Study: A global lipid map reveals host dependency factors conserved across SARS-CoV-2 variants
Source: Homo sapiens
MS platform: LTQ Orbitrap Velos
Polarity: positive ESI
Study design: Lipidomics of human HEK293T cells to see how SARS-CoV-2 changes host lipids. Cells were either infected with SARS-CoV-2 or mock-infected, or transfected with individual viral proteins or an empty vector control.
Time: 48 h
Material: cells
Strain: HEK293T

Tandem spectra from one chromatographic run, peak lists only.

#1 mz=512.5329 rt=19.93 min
496.734|3%
493.599|41%
481.972|21%
288.356|100%
272.325|6%
269.324|50%
266.322|11%
242.248|68%
217.220|7%
191.072|2%
135.104|6%
121.163|5%

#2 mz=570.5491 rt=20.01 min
514.529|3%
496.520|15%
328.324|15%
283.267|2%
272.280|100%
271.258|5%
254.269|21%
225.157|48%
207.187|4%
172.196|3%
163.139|3%
153.111|3%
151.177|3%
149.133|7%
144.131|2%
137.148|4%
135.032|10%
125.153|3%
123.025|6%
121.056|5%

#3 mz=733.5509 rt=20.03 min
733.552|5%
690.510|19%
610.543|3%
592.532|79%
570.550|86%
448.284|8%
419.219|3%
401.208|3%
272.298|4%
225.222|4%
185.078|2%
184.074|18%
164.009|100%
145.999|6%
120.967|55%

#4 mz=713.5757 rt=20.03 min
591.861|2%
588.146|2%
576.453|2%
572.556|100%
571.554|14%
570.550|12%
322.102|3%
242.870|2%
215.052|2%
213.040|2%
184.076|3%

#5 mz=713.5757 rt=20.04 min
572.634|100%
571.694|16%
570.656|12%

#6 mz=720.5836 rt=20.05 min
186.079|11%
185.078|26%
184.074|100%

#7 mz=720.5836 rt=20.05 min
185.988|10%
185.016|31%
184.007|100%

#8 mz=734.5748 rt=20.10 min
692.537|20%
691.563|19%
690.700|3%
611.513|11%
594.551|7%
593.572|6%
185.048|16%
184.056|100%
163.966|3%

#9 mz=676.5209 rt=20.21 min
676.528|2%
658.514|2%
535.510|11%
366.267|8%
365.266|12%
364.264|9%
313.266|59%
312.263|100%
311.260|61%
308.296|2%
268.293|4%
267.289|6%
266.287|7%
238.226|3%
219.211|3%
184.072|4%
124.938|3%
121.101|3%
111.117|2%
109.102|2%
97.102|4%
95.086|5%

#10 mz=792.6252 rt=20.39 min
774.752|10%
749.520|10%
748.815|2%
734.586|69%
733.630|13%
732.887|5%
651.547|100%
607.592|33%
606.719|9%
605.617|4%
552.432|2%
526.324|2%
184.014|29%

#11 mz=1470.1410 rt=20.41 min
1411.081|8%
919.774|4%
918.788|6%
917.823|3%
750.639|6%
749.663|15%
748.699|7%
736.655|49%
735.658|100%
734.631|61%

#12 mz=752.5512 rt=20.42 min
734.552|58%
709.542|19%
693.654|10%
611.559|9%
392.324|22%
391.324|42%
390.306|26%
389.339|39%
388.313|56%
387.316|29%
366.286|58%
365.310|100%
364.326|87%
363.339|13%
362.320|13%
361.336|4%
285.280|3%
266.317|5%
